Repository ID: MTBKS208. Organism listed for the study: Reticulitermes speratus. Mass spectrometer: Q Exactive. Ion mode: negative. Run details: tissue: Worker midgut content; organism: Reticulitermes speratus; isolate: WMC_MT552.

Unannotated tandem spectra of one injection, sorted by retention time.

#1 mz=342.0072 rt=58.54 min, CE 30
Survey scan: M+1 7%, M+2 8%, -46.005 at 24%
146.9372,100;
183.9122,72;
295.0430,67;
313.0550,61;
251.0533,57;
102.9475,51;
267.0484,40;
190.9274,34;
181.8965,28;
314.0547,27

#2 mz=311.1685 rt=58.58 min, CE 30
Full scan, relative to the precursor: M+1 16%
311.1682,100;
115.9191,19;
158.9745,10;
197.0262,6

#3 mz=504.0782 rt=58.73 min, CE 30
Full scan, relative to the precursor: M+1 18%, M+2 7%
430.0779,100;
448.0874,67;
146.9371,59;
345.9837,51;
388.0287,42;
190.9274,36;
102.9473,26;
303.9364,26;
431.0772,24;
449.0886,21

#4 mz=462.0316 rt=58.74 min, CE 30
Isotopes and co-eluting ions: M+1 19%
388.0312,100;
261.8896,58;
406.0409,57;
345.9832,52;
303.9369,40;
389.0327,25;
346.9859,18;
369.0099,18;
115.9194,17;
270.9379,14

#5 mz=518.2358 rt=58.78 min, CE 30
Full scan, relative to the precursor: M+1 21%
415.2332,100;
385.2561,60;
429.2471,58;
473.2358,47;
518.2299,37;
416.2415,35;
386.2607,27;
162.9496,21;
430.0790,19;
460.2295,18

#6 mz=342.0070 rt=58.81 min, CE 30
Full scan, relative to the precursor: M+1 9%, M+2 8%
146.9373,100;
313.0545,81;
183.9119,80;
295.0429,70;
102.9473,43;
251.0535,37;
223.0582,37;
267.0488,34;
190.9282,27;
103.9187,23

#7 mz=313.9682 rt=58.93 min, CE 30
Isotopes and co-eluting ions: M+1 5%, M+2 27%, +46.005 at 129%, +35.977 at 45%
244.9348,100;
267.0457,54;
61.9870,46;
204.7636,45;
225.9075,44;
75.9412,38;
53.9007,37

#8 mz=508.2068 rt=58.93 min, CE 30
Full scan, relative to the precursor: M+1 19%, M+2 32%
419.2196,100;
146.9368,26;
450.2003,25;
420.2209,24;
463.2113,22;
485.1799,16;
324.9487,16;
405.7985,16;
252.0268,15;
433.1967,14

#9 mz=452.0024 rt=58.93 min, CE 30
405.9955,100;
344.9319,100;
103.9188,62;
363.9492,58;
368.6821,41;
87.9241,40;
228.2738,37;
115.9196,36;
72.0520,32;
92.9956,30

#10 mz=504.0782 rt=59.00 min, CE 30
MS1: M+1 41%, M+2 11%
430.0781,100;
448.0873,50;
146.9371,42;
345.9841,39;
388.0326,30;
476.0832,23;
261.8900,21;
431.0784,20;
353.0173,19;
102.9476,16

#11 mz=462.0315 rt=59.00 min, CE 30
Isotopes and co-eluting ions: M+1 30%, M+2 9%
388.0308,100;
261.8906,50;
345.9841,39;
406.0394,37;
303.9372,30;
389.0331,19;
310.9718,15;
243.8806,14;
241.8653,12;
226.8769,10

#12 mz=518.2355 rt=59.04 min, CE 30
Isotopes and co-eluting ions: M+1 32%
415.2351,100;
429.2521,70;
473.2367,65;
385.2584,60;
518.2380,50;
416.2380,41;
474.2388,24;
386.2647,20;
103.9184,19;
115.9201,17

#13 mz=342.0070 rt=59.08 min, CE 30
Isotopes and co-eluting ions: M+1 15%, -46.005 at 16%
146.9373,100;
183.9118,79;
313.0546,71;
251.0535,60;
295.0440,57;
267.0479,52;
102.9470,43;
223.0584,36;
181.8967,28;
103.9187,27

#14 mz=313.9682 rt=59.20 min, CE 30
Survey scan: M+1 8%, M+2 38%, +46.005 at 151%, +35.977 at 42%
267.0511,100;
244.9329,72;
212.9738,67;
61.9869,64;
115.9194,61;
122.8914,55

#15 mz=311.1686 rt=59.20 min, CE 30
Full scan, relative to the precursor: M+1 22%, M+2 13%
311.1682,100;
115.9189,14;
183.0103,6;
147.9358,6;
199.2080,6;
71.8877,5;
84.0752,5;
68.0849,4

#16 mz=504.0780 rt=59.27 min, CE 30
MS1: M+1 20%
430.0769,100;
146.9370,61;
448.0882,50;
345.9836,42;
388.0303,33;
190.9279,26;
261.8907,25;
102.9474,22;
431.0790,21;
303.9370,19

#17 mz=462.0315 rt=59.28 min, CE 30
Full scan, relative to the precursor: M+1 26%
388.0309,100;
406.0411,57;
261.8890,50;
345.9836,40;
303.9378,34;
434.0329,19;
241.8642,16;
115.9193,16;
389.0312,14;
243.8794,14

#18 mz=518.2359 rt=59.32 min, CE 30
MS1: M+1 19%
415.2344,100;
473.2362,67;
385.2587,66;
429.2468,60;
416.2375,37;
518.2352,36;
217.0757,17;
103.9179,17

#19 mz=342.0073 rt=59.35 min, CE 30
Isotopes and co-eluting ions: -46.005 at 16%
146.9372,100;
183.9123,86;
313.0537,74;
295.0428,59;
267.0490,52;
102.9472,52;
251.0551,41;
223.0581,31;
103.9187,27;
181.8961,26
